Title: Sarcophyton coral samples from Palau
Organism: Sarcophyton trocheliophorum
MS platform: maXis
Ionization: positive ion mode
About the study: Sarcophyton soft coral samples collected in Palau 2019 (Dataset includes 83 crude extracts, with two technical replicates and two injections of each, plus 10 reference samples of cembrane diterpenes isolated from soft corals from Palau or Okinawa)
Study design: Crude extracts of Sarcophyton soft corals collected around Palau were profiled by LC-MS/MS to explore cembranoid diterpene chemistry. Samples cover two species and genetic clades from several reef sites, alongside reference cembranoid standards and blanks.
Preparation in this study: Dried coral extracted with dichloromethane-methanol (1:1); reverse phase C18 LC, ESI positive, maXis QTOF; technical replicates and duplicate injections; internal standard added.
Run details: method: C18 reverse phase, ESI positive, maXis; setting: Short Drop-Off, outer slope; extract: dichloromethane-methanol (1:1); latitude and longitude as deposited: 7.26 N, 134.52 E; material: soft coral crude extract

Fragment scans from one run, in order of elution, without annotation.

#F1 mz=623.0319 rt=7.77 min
<peak_mz>289.9316 331.9445 351.9507 353.9456 373.9565 393.9630 413.9702 415.9676 455.9834 457.9772 475.9898 477.9856 478.9806 540.0035 541.0073 558.0140 623.0322</peak_mz>
<y>5.7 10.4 6.8 3.8 4.0 18.1 10.8 10.0 16.3 5.8 18.2 31.7 3.7 80.4 9.8 29.2 100.0</y>

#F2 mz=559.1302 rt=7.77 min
<peak_mz>145.0788 223.0477 242.8318 301.0509 311.2834 357.0587 559.1292</peak_mz>
<y>1.2 0.9 0.6 1.0 0.6 1.8 100.0</y>

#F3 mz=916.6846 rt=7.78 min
<peak_mz>86.0637 104.0772 105.0791 184.0524 185.0561 433.2979 482.3578 491.2265 493.3774 510.3883 511.3933 548.5373 549.5401 559.1307 572.3509 573.3506 590.3523 796.6252 898.6617 899.6763 914.6129 916.6818</peak_mz>
<y>3.3 41.8 3.7 16.3 2.7 2.6 2.4 2.3 2.1 50.9 16.3 13.4 4.3 2.4 8.7 1.8 2.4 1.8 5.5 2.9 2.1 100.0</y>

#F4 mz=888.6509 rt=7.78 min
<peak_mz>104.0773 184.0529 264.2549 350.0340 368.0464 482.3540 483.3610 502.5022 503.5023 510.3860 511.3913 518.4930 520.5048 521.5012 522.5154 544.3120 572.3445 701.6009 870.6345 871.6532 886.6211 888.6507</peak_mz>
<y>46.7 21.4 3.7 4.9 3.5 30.8 10.0 4.0 3.4 31.4 8.1 4.9 11.8 5.2 3.1 6.7 4.5 4.7 11.2 3.3 6.1 100.0</y>

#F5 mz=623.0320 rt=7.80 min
<peak_mz>287.9349 289.9307 290.9162 291.9253 329.9474 331.9434 333.9401 351.9512 353.9452 393.9641 395.9609 413.9720 415.9670 455.9826 457.9797 475.9899 477.9855 478.9826 540.0040 541.0057 558.0146 623.0324</peak_mz>
<y>4.5 5.5 4.8 3.7 3.9 11.8 3.9 7.0 4.3 21.7 4.6 13.4 12.2 16.9 6.7 19.0 35.2 4.4 89.4 9.3 33.7 100.0</y>

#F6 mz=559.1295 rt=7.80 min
<peak_mz>216.9057 298.2612 301.0509 341.1973 439.3209 556.3519 556.4166 557.4073 559.1309</peak_mz>
<y>1.2 1.1 1.3 1.7 1.0 1.2 1.2 1.7 100.0</y>

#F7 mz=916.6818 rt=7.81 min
<peak_mz>104.0769 105.0826 184.0529 333.2267 334.2343 350.0351 355.1774 368.0451 492.3790 510.3892 511.3926 530.5267 546.5132 548.5317 549.5400 572.3434 573.3516 898.6652 899.6763 900.6807 914.6130 916.6816</peak_mz>
<y>45.5 3.1 21.9 3.7 2.3 2.2 2.1 4.6 4.9 64.8 19.2 2.7 1.9 12.7 5.6 9.7 3.8 8.4 5.8 2.1 3.0 100.0</y>

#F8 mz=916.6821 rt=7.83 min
<peak_mz>104.0774 105.0799 124.9718 184.0538 185.0562 333.2337 350.0324 368.0429 492.3781 510.3895 511.3933 512.3962 530.5309 548.5366 549.5423 572.3505 573.3467 588.5586 898.6632 899.6753 913.6260 916.6831</peak_mz>
<y>37.0 3.3 2.6 16.1 3.2 4.4 3.6 2.8 5.5 57.7 17.7 3.0 3.9 10.0 4.6 5.6 3.5 2.8 5.0 4.0 3.0 100.0</y>

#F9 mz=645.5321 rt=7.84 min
<peak_mz>95.0570 119.0581 133.0757 256.2471 262.2428 264.2542 265.2554 280.2509 281.2519 327.2186 500.4767 501.4845 502.4971 503.4972 518.4907 519.4959 520.5055 521.5100 522.5211 523.5259 642.4273 643.4271</peak_mz>
<y>6.9 6.4 7.8 6.5 29.5 57.1 11.4 41.8 11.0 10.0 54.1 18.8 83.2 33.1 54.6 24.9 100.0 42.2 53.9 18.3 6.8 18.6</y>

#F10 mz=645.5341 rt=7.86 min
<peak_mz>109.0732 121.0732 262.2390 263.2456 264.2531 265.2572 280.2504 281.2576 339.2100 500.4809 501.4849 502.4985 503.4977 504.4994 518.4887 519.4995 520.5063 521.5103 522.5194 523.5269 642.4146 643.4324</peak_mz>
<y>6.8 6.7 22.2 6.4 59.6 7.2 25.5 7.0 6.0 46.1 19.6 100.0 27.2 10.3 46.0 20.8 60.1 27.2 67.1 11.0 6.4 22.4</y>

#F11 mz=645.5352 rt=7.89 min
<peak_mz>95.0550 109.0735 119.0586 121.0735 262.2379 264.2552 265.2580 280.2501 500.4799 501.4851 502.4953 503.4967 504.5070 518.4929 519.4941 520.5064 521.5090 522.5208 523.5249 642.4362 643.2399 643.4344</peak_mz>
<y>9.2 9.7 10.8 12.2 39.5 79.0 22.4 46.7 54.3 23.6 100.0 36.5 14.5 51.3 26.1 98.9 38.5 70.0 24.2 13.7 8.2 22.4</y>

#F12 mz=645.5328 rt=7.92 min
<peak_mz>95.0542 256.2480 262.2380 263.2482 264.2548 265.2502 280.2514 500.4798 501.4838 502.4962 503.4971 504.5026 518.4873 519.4923 520.5062 521.5097 522.5239 523.5267 642.4351 642.9360 643.4279 644.0181</peak_mz>
<y>18.8 8.7 35.9 10.8 89.4 13.4 63.4 44.1 23.2 96.9 34.6 9.6 58.6 26.2 100.0 32.3 63.6 30.2 13.2 8.0 28.4 7.8</y>

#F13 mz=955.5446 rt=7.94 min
<peak_mz>104.0755 226.9358 292.0460 313.2636 333.2280 339.1826 390.0251 424.2178 517.2693 587.5687 640.4134 644.0182 679.3323 680.3321 681.3308 793.4918 794.5021 918.5621 952.6406 953.5349 953.6616 955.5441</peak_mz>
<y>0.5 0.5 0.5 0.6 1.1 1.8 1.4 0.6 1.0 0.9 0.5 0.8 9.7 3.8 1.1 1.7 0.8 0.7 0.8 0.6 0.7 100.0</y>

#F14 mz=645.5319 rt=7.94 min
<peak_mz>95.0547 256.2507 262.2384 264.2539 265.2566 280.2510 281.2513 326.2146 341.2012 500.4824 501.4814 502.4951 503.5000 518.4893 519.4982 520.5066 521.5078 522.5233 523.5272 641.9403 642.4232 643.4255</peak_mz>
<y>14.5 11.5 43.6 93.9 19.9 50.4 8.3 8.3 12.5 59.5 27.6 96.2 46.5 69.7 29.7 91.9 38.7 100.0 27.8 11.6 13.3 26.8</y>

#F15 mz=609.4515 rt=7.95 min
<peak_mz>95.0539 107.0559 119.0566 121.0744 131.0593 133.0750 145.0747 147.0927 149.1059 159.0925 160.0984 161.1103 163.1259 171.0944 173.1114 175.1266 177.1063 241.1788 259.1904 333.2336 334.2357 609.4519</peak_mz>
<y>14.5 16.6 13.3 20.7 18.4 17.1 17.1 17.7 13.9 17.3 13.2 43.2 25.0 21.4 28.5 30.3 17.9 19.3 36.0 69.7 27.0 100.0</y>

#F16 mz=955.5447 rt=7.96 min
<peak_mz>365.1000 390.0241 517.2729 679.3333 680.3344 681.3419 793.4907 794.4922 955.5453</peak_mz>
<y>0.6 0.5 1.2 11.2 4.5 1.0 1.8 0.9 100.0</y>

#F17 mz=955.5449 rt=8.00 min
<peak_mz>84.9966 158.9418 184.0510 219.1991 339.1844 358.2354 390.0220 493.2127 518.4965 541.3687 623.4105 644.0101 653.3133 654.3245 679.3304 680.3422 705.3452 706.3393 793.4935 795.5067 953.5488 955.5453</peak_mz>
<y>0.6 0.7 1.2 0.6 0.7 0.9 2.3 0.7 0.9 0.7 0.7 0.7 5.9 1.5 5.0 1.5 1.7 1.2 1.4 0.7 0.7 100.0</y>

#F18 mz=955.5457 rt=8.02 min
<peak_mz>91.0077 184.0524 339.1835 341.1949 347.0778 359.2495 390.0296 486.2555 518.4929 541.3715 653.3112 654.3203 655.3305 679.3257 680.3307 681.3268 705.3456 707.3572 793.4933 794.4944 901.5828 955.5436</peak_mz>
<y>0.8 1.0 0.7 0.8 0.7 1.1 1.5 0.7 1.0 1.4 7.6 4.0 1.1 2.2 1.7 0.8 2.4 0.8 1.5 1.7 0.9 100.0</y>

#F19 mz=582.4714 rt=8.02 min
<peak_mz>81.0368 84.9954 95.0535 107.0547 111.0853 121.0736 123.0886 124.0946 144.0779 147.0924 157.0267 165.1040 239.2311 257.2325 267.1445 268.1468 275.2419 326.2238 327.2352 483.2142 558.0211 582.4716</peak_mz>
<y>3.1 20.3 4.6 2.0 1.9 2.3 12.8 2.2 5.2 3.8 2.9 8.0 2.2 7.1 15.3 2.8 2.3 2.6 2.9 2.2 5.9 100.0</y>

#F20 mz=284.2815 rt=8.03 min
<peak_mz>91.0227 93.0387 105.0411 107.0564 119.0577 123.0519 128.0352 133.0742 135.0546 142.0528 143.0596 145.0733 157.0774 159.0921 161.1076 169.0789 185.1153 187.1282 201.1070 211.1326 215.1272 284.2833</peak_mz>
<y>10.4 16.3 11.0 10.6 15.7 7.9 8.0 9.7 10.5 11.6 10.8 11.0 10.6 15.4 9.4 12.4 10.4 10.2 8.7 14.3 8.2 100.0</y>

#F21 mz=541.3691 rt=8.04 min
<peak_mz>109.0010 133.0772 256.2489 265.2580 275.0984 283.2710 284.2823 341.1988 403.2219 450.3867 481.3417 541.3697</peak_mz>
<y>1.2 1.3 1.7 1.1 1.0 1.0 1.2 1.7 1.2 1.0 1.9 100.0</y>

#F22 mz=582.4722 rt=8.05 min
<peak_mz>84.9963 85.0694 109.0733 121.0747 123.0906 124.0916 144.0763 147.0933 157.0257 165.0643 165.1051 237.1480 239.2199 257.2289 267.1077 267.1441 268.1497 326.2220 331.1680 339.1791 558.0160 582.4727</peak_mz>
<y>24.3 2.1 4.0 3.8 6.0 2.4 2.3 7.1 2.9 1.6 10.9 1.5 3.1 2.4 1.6 16.0 1.6 2.9 1.5 1.9 8.5 100.0</y>

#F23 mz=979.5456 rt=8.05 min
<peak_mz>184.0539 216.9030 339.1798 355.1814 357.1903 373.1974 397.2206 403.2581 433.1489 545.3740 650.3482 677.3137 678.3179 705.3444 706.3703 715.3542 817.4868 870.5533 975.5936 976.6735 977.6434 979.5430</peak_mz>
<y>2.8 1.6 3.0 2.1 2.4 1.5 2.1 1.9 1.6 1.9 1.7 7.7 2.8 5.2 3.3 1.8 1.9 1.5 1.9 1.8 2.0 100.0</y>

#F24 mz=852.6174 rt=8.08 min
<peak_mz>99.0844 113.1042 141.1409 184.0539 253.2714 327.3200 397.2323 403.2548 425.3026 428.3069 511.1435 512.3232 666.5979 667.6011 668.6015 669.6133 726.4450 767.4377 769.5160 849.5577 850.5782 850.7278</peak_mz>
<y>4.3 14.2 4.6 26.3 5.0 5.3 4.0 29.5 4.1 6.6 4.2 5.0 4.3 100.0 60.2 14.6 5.2 4.1 4.1 4.7 8.1 8.2</y>

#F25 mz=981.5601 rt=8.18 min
<peak_mz>159.0895 334.2335 462.1922 517.2809 679.3282 680.3346 681.3333 705.3440 706.3504 707.3527 819.4817 820.5071 979.6086 981.5605</peak_mz>
<y>0.5 0.6 0.6 0.7 5.2 2.2 0.7 2.2 0.8 0.7 0.6 0.9 0.5 100.0</y>

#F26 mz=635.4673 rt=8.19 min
<peak_mz>119.0579 121.0729 131.0595 133.0767 135.0895 149.1098 159.0949 161.1084 171.0952 173.1138 175.1266 183.0959 187.1281 199.1274 201.1439 241.1777 267.1982 285.2095 333.2325 334.2384 617.4541 635.4681</peak_mz>
<y>21.6 23.1 23.9 39.0 19.0 21.4 23.4 29.8 23.7 30.4 27.8 22.1 19.0 28.5 30.1 22.6 25.5 31.7 100.0 22.8 19.7 97.6</y>

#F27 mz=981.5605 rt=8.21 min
<peak_mz>347.0860 679.3323 680.3405 681.3377 705.3477 706.3498 819.5060 981.5610</peak_mz>
<y>0.5 9.0 3.2 1.3 2.8 1.0 1.5 100.0</y>

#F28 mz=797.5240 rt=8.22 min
<peak_mz>85.0308 104.0781 105.0389 119.0558 129.0449 140.0437 145.0739 147.0936 161.1101 163.1249 171.0946 173.1128 175.1278 184.0524 185.0518 333.2320 334.2352 335.2438 359.2451 373.1921 496.2909 737.5559</peak_mz>
<y>5.1 9.9 6.8 7.2 5.0 5.1 5.2 5.9 7.9 5.2 5.3 5.9 11.3 100.0 5.7 23.0 10.1 5.4 8.3 4.7 5.0 4.8</y>

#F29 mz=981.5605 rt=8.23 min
<peak_mz>163.0528 164.8956 333.2290 333.2596 341.1747 357.1913 679.3274 680.3314 681.3475 705.3567 706.3575 819.5128 820.5153 968.6379 981.5594</peak_mz>
<y>1.8 1.5 1.5 1.5 1.5 1.6 6.6 2.2 3.3 2.3 3.1 2.7 2.2 2.1 100.0</y>

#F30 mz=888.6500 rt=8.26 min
<peak_mz>104.0776 105.0808 184.0521 482.3574 483.3650 484.3587 492.3726 493.3892 502.4982 503.4978 510.3894 511.3960 520.5040 521.5093 544.3222 683.5826 701.6093 702.6169 870.6295 871.6339 886.6200 888.6507</peak_mz>
<y>51.4 5.0 27.8 23.2 7.0 3.4 4.8 3.1 6.8 3.3 26.0 9.2 7.8 3.2 5.9 3.1 7.9 5.5 9.2 3.5 6.7 100.0</y>

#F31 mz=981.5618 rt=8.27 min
<peak_mz>202.0476 333.2281 361.2680 462.1931 679.3273 680.3339 706.3572 777.3737 981.5577</peak_mz>
<y>2.1 2.2 2.6 2.3 5.9 3.7 4.0 2.2 100.0</y>

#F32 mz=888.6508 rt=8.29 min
<peak_mz>104.0767 105.0796 184.0528 350.0526 368.0403 482.3546 483.3616 502.4981 503.4985 510.3885 511.3905 519.4935 520.5046 544.3113 572.3467 701.6111 702.6185 703.6198 870.6316 871.6456 886.6214 888.6483</peak_mz>
<y>34.1 4.0 27.1 3.4 2.8 25.2 12.5 4.5 2.5 26.2 5.4 3.2 10.2 4.2 2.9 10.6 4.4 3.2 12.5 4.2 3.2 100.0</y>

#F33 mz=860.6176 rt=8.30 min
<peak_mz>104.0772 147.0557 184.0528 287.1911 289.1711 305.1953 343.2147 350.7653 464.3406 482.3568 483.3563 484.3625 544.3241 657.5088 761.1631 842.5983 844.6382 858.5797 860.6180</peak_mz>
<y>33.3 5.5 42.8 6.0 5.0 7.3 5.0 10.4 14.8 72.5 20.8 7.2 11.0 10.8 5.0 10.0 5.4 5.1 100.0</y>

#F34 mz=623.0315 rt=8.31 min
<peak_mz>289.9306 331.9431 351.9515 373.9586 393.9633 413.9696 415.9667 455.9835 457.9811 475.9893 477.9847 540.0037 541.0069 558.0146 623.0314</peak_mz>
<y>5.5 8.6 6.0 3.5 15.7 10.1 10.3 16.0 5.5 17.5 28.5 80.3 9.3 27.5 100.0</y>

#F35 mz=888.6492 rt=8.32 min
<peak_mz>104.0771 105.0808 124.9725 184.0536 185.0540 350.0336 482.3609 483.3612 492.3774 502.4996 510.3907 511.3899 518.4902 520.5031 544.3148 572.3458 701.6011 702.6123 870.6348 871.6245 886.6112 888.6499</peak_mz>
<y>49.5 5.5 3.0 15.9 3.0 4.3 27.5 11.1 4.0 3.8 27.0 7.7 3.0 8.4 5.1 4.4 10.8 4.4 13.8 2.7 8.4 100.0</y>

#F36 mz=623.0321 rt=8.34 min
<peak_mz>289.9313 331.9435 351.9503 353.9465 393.9633 413.9702 415.9670 455.9828 457.9800 475.9892 477.9857 540.0042 541.0065 558.0151 559.0187 623.0314</peak_mz>
<y>4.7 7.4 6.2 4.0 16.0 11.3 10.5 14.7 4.3 15.2 29.0 83.1 9.2 25.8 3.7 100.0</y>

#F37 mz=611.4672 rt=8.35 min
<peak_mz>81.0368 95.0535 107.0566 119.0585 121.0734 133.0744 135.0910 145.0753 147.0931 159.0936 161.1105 173.1115 175.1268 177.1406 187.1288 241.1787 243.1964 257.1751 259.1908 333.2330 335.2479 611.4677</peak_mz>
<y>15.6 12.9 12.8 19.7 23.5 19.1 14.4 12.9 20.6 18.0 33.9 15.8 24.9 14.9 14.2 28.2 24.2 14.7 35.9 55.1 50.2 100.0</y>

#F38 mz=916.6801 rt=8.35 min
<peak_mz>104.0770 105.0818 173.0738 184.0524 222.0711 350.0332 355.1780 368.0403 407.2827 433.3029 510.3887 511.3918 530.5375 548.5352 549.5375 572.3453 590.3488 898.6751 899.6738 900.6731 913.6418 916.6813</peak_mz>
<y>40.7 3.4 2.1 23.6 2.0 2.5 2.1 2.3 2.7 3.3 46.6 15.3 2.7 8.8 2.6 4.8 2.4 8.1 7.0 2.2 2.4 100.0</y>

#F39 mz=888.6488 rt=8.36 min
<peak_mz>86.0641 104.0766 105.0798 184.0523 207.9773 368.0410 482.3573 483.3596 502.4947 510.3874 518.4862 520.5077 521.5167 544.3123 701.6099 702.6169 799.5756 870.6393 871.6246 885.6248 886.6165 888.6496</peak_mz>
<y>4.2 53.9 3.6 22.8 3.3 3.2 30.2 8.3 3.9 23.3 3.4 10.1 3.6 6.2 10.2 4.5 3.4 10.2 5.2 3.4 8.2 100.0</y>

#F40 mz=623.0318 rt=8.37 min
<peak_mz>289.9309 331.9445 351.9510 353.9479 393.9622 413.9718 415.9668 455.9836 457.9796 475.9897 477.9858 478.9842 540.0040 541.0074 558.0150 559.0181 623.0311</peak_mz>
<y>5.5 9.2 6.8 4.3 19.3 11.1 11.9 15.4 5.0 19.5 31.6 4.2 86.8 9.8 27.4 3.6 100.0</y>

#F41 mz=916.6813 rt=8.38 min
<peak_mz>104.0771 184.0513 338.1730 368.0395 492.3779 510.3889 511.3915 530.5331 546.5326 547.5220 548.5437 549.5430 551.5511 572.3411 591.3765 625.2199 853.5347 898.6744 899.6650 914.6078 914.6481 916.6801</peak_mz>
<y>44.0 17.0 1.8 1.9 5.5 51.2 16.6 2.4 1.9 2.0 6.1 3.4 2.4 4.4 2.2 2.0 1.9 9.1 4.8 2.2 3.0 100.0</y>

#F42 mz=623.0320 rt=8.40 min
<peak_mz>289.9312 290.9154 329.9476 331.9440 351.9501 353.9464 393.9628 413.9706 415.9666 455.9826 457.9775 475.9902 477.9846 540.0048 541.0074 558.0145 623.0320</peak_mz>
<y>5.6 3.4 3.5 9.2 5.9 3.9 17.0 10.6 11.4 15.5 5.5 18.3 30.1 83.5 8.7 29.0 100.0</y>

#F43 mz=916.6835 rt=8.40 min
<peak_mz>104.0772 184.0521 184.8669 350.0260 355.1861 368.1571 436.3557 492.3748 510.3907 511.3935 512.3902 530.5297 546.5182 548.5355 572.3460 573.3557 590.3658 898.6721 899.6854 913.6342 914.6285 916.6824</peak_mz>
<y>32.9 15.0 2.9 1.6 2.1 2.9 1.9 9.0 44.7 12.0 3.2 1.7 2.4 11.1 9.0 3.3 2.1 8.7 3.1 1.7 3.2 100.0</y>

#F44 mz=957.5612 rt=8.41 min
<peak_mz>183.1895 184.0506 229.1049 325.1936 339.1866 390.0252 451.2315 517.2724 518.4873 520.5063 560.3453 588.5808 679.3354 680.3411 681.3495 682.3575 705.3475 831.5251 901.5620 955.5470 955.6043 957.5613</peak_mz>
<y>2.9 2.5 2.3 2.7 3.7 4.4 3.2 2.9 4.4 3.1 2.1 3.2 8.8 3.6 4.7 3.1 2.7 2.6 4.4 2.4 2.1 100.0</y>

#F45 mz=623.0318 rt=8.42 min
<peak_mz>269.9233 289.9305 290.9152 291.9274 329.9491 331.9437 351.9512 353.9463 373.9576 393.9627 395.9608 413.9707 415.9661 455.9839 457.9784 475.9896 477.9854 478.9811 540.0042 541.0062 558.0153 623.0314</peak_mz>
<y>5.5 6.6 3.7 3.9 4.1 10.5 7.6 5.2 3.5 19.8 4.3 13.3 13.0 19.5 6.0 20.7 31.8 3.8 93.7 10.9 27.1 100.0</y>

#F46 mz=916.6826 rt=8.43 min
<peak_mz>104.0773 154.9888 184.0520 222.0721 367.3125 429.2858 433.3063 492.3771 510.3884 511.3938 512.3939 530.5236 548.5414 549.5440 572.3422 574.3524 590.3571 625.2216 898.6743 913.5698 914.6431 916.6816</peak_mz>
<y>47.1 4.0 24.7 2.5 2.5 2.3 2.8 5.1 67.2 18.4 5.1 4.0 5.9 5.0 6.5 2.4 2.5 2.5 11.3 3.3 5.5 100.0</y>

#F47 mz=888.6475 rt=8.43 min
<peak_mz>86.0640 104.0769 154.9881 184.0530 368.0452 375.2837 464.3485 482.3585 483.3594 510.3871 511.3929 520.5089 545.3230 701.6082 702.6116 703.6049 870.5807 870.6479 871.6530 886.5733 886.6204 888.6470</peak_mz>
<y>2.9 42.7 2.7 24.2 4.4 3.4 3.2 24.8 4.8 27.4 9.7 12.2 3.3 8.2 7.5 2.9 3.4 10.5 5.3 5.1 5.2 100.0</y>

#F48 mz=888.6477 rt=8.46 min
<peak_mz>85.0663 86.0657 104.0773 105.0817 184.0527 375.2811 482.3551 483.3594 510.3845 511.3911 518.4836 520.5045 544.3155 572.3428 701.6040 702.6150 870.6417 871.6334 872.6356 885.6098 886.6094 888.6500</peak_mz>
<y>5.0 4.3 46.0 3.7 26.7 6.1 28.8 5.4 33.9 11.6 3.8 5.9 4.7 10.9 16.6 8.9 14.1 4.6 4.0 4.0 9.2 100.0</y>

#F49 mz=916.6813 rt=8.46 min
<peak_mz>104.0767 184.0521 331.2205 350.0233 368.0429 492.3798 510.3897 511.3919 512.4025 524.0213 530.5395 548.5356 549.5447 572.3605 573.3521 590.3482 713.4816 803.5299 898.6806 912.7090 914.6870 916.6818</peak_mz>
<y>32.6 15.9 2.4 3.0 3.7 3.6 51.8 10.9 5.2 2.9 2.2 4.4 2.8 5.6 3.2 2.0 2.1 2.2 3.6 3.2 3.6 100.0</y>

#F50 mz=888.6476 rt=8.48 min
<peak_mz>86.0625 104.0778 105.0821 184.0538 393.2894 465.3512 482.3586 483.3630 500.4863 510.3916 511.3947 520.5081 521.5147 544.3235 572.3469 573.3476 701.6088 702.6104 870.6390 871.6205 886.6362 888.6492</peak_mz>
<y>3.7 65.5 5.4 32.2 3.7 3.6 35.1 9.4 3.6 31.6 8.0 7.2 3.7 4.1 6.7 3.4 12.5 3.8 8.6 7.2 5.1 100.0</y>

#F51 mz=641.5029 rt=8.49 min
<peak_mz>95.0539 109.0729 123.0899 260.2232 261.2246 262.2381 264.2526 280.2536 334.3008 335.3025 338.1725 498.4636 499.4662 500.4789 501.4808 502.4883 516.4757 517.4796 518.4885 519.4916 520.5070 639.4331</peak_mz>
<y>10.3 7.3 8.5 41.0 9.9 24.3 13.0 6.9 18.3 6.3 8.4 68.5 23.0 23.5 10.9 18.1 100.0 42.1 34.9 10.1 20.7 8.7</y>

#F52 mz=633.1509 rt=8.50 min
<peak_mz>95.0549 131.0626 177.0699 223.0441 226.9381 262.2374 269.1760 284.9966 287.0005 299.0511 337.1668 355.1795 356.0578 357.0623 362.8484 487.4716 505.4794 598.8950 630.0793 630.4645 631.4189 633.1505</peak_mz>
<y>1.2 1.8 2.6 3.0 1.4 2.0 1.4 1.3 1.3 1.8 1.4 2.6 1.4 2.4 1.5 3.1 3.5 1.3 1.3 1.2 2.7 100.0</y>

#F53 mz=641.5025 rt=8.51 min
<peak_mz>95.0531 109.0726 243.1929 260.2238 261.2270 262.2386 263.2453 264.2544 280.2519 334.3018 335.3018 498.4631 499.4685 500.4779 501.4857 502.4983 516.4756 517.4759 518.4907 519.4996 520.5059 638.1428</peak_mz>
<y>9.9 9.6 8.1 63.7 12.5 24.1 8.0 22.3 19.7 33.4 11.2 90.0 44.1 52.1 15.8 25.1 100.0 52.3 38.6 12.8 23.8 8.3</y>

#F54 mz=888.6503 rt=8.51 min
<peak_mz>86.0639 104.0780 184.0543 375.2875 376.2855 482.3544 483.3623 510.3913 511.3959 518.4943 520.5095 521.5046 545.3066 546.3141 572.3431 701.6127 702.6215 703.6136 870.6424 871.6480 886.6227 888.6508</peak_mz>
<y>5.1 33.6 16.5 3.0 3.8 30.0 9.0 28.0 6.6 3.7 9.1 3.6 2.6 2.5 2.8 13.9 3.5 3.6 7.7 7.1 10.3 100.0</y>

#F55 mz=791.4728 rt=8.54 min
<peak_mz>95.0556 107.0566 146.9570 161.1122 181.0788 184.0524 184.8680 252.8640 339.1841 355.1920 379.1527 430.9793 515.2582 516.2648 517.2753 518.2762 668.6058 788.5814 789.4958 789.5293 791.4747</peak_mz>
<y>1.9 1.4 1.6 1.3 1.6 12.7 2.4 1.2 1.4 1.2 1.7 1.2 14.2 3.5 14.1 7.2 1.3 3.6 2.3 3.1 100.0</y>

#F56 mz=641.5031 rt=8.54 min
<peak_mz>95.0540 109.0718 123.0892 256.2505 260.2209 262.2398 264.2542 280.2504 334.2984 355.1779 498.4643 499.4685 500.4774 501.4867 502.4969 516.4733 517.4792 518.4905 519.4916 520.5059 623.4874 639.4114</peak_mz>
<y>8.5 9.0 6.9 7.2 25.2 23.6 14.2 12.4 19.3 5.9 69.2 34.8 37.8 9.1 20.9 100.0 31.1 40.6 8.4 14.6 7.0 7.2</y>

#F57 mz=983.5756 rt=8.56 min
<peak_mz>335.2463 347.0925 405.1315 681.3463 682.3477 683.3491 705.3500 706.3465 821.5253 983.5755</peak_mz>
<y>1.2 0.7 0.7 5.4 3.1 0.7 2.6 0.9 0.8 100.0</y>

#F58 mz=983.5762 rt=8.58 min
<peak_mz>336.2470 347.0855 519.2825 681.3462 682.3516 683.3644 705.3431 706.3507 707.3499 821.5145 822.5269 983.5759</peak_mz>
<y>0.6 0.7 0.6 8.6 3.2 0.6 3.1 0.9 0.5 1.1 0.8 100.0</y>

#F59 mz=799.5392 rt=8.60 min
<peak_mz>81.0351 104.0773 132.0753 157.0753 161.1151 163.1257 179.1220 184.0529 185.0551 201.1441 243.1967 267.1978 285.2074 335.2492 339.1812 359.2481 361.2676 375.2409 497.3009 737.5582 796.6173 797.6378</peak_mz>
<y>4.1 19.3 9.6 3.7 4.0 5.2 3.4 100.0 6.1 5.7 3.5 3.7 6.9 21.2 4.2 8.0 3.5 3.4 3.3 4.2 6.2 4.0</y>

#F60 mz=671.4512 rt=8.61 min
<peak_mz>71.0493 161.0713 262.2383 308.2853 315.1826 355.1785 356.1797 357.1889 373.1909 415.2043 416.2172 417.2061 528.5118 529.5119 530.5239 546.5238 547.5261 548.5355 611.4266 612.4329 669.4307 671.4501</peak_mz>
<y>0.9 1.1 3.1 1.4 2.6 18.1 6.6 1.5 3.7 6.7 1.2 1.0 4.5 1.7 2.2 4.4 2.4 1.1 12.8 5.1 1.5 100.0</y>

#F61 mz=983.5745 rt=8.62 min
<peak_mz>90.9460 158.9425 184.0529 244.8285 313.1602 320.1406 331.1809 335.2415 346.7784 518.4924 643.4199 644.7563 672.4554 681.3441 682.3480 821.5372 923.6962 981.6406 983.5761</peak_mz>
<y>1.8 2.2 3.7 1.8 1.7 1.8 1.7 2.2 1.7 2.2 2.5 1.7 1.7 7.0 3.1 2.0 1.8 2.9 100.0</y>

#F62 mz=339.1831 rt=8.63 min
<peak_mz>116.0806 130.0954 133.0736 142.9923 144.1136 256.2473 257.2463</peak_mz>
<y>67.2 100.0 72.3 56.3 60.5 61.3 67.2</y>

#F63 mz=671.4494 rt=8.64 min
<peak_mz>184.8693 262.2392 299.1488 308.2771 309.2838 337.1655 355.1797 356.1831 357.1901 373.1917 415.1983 528.5123 529.5149 530.5196 546.5219 547.5226 548.5388 611.4279 612.4332 668.5625 669.4461 671.4499</peak_mz>
<y>4.0 5.0 3.4 2.5 2.4 3.7 22.2 6.4 3.1 3.2 6.3 10.7 4.8 5.0 7.4 4.3 3.3 13.4 2.5 2.6 2.9 100.0</y>
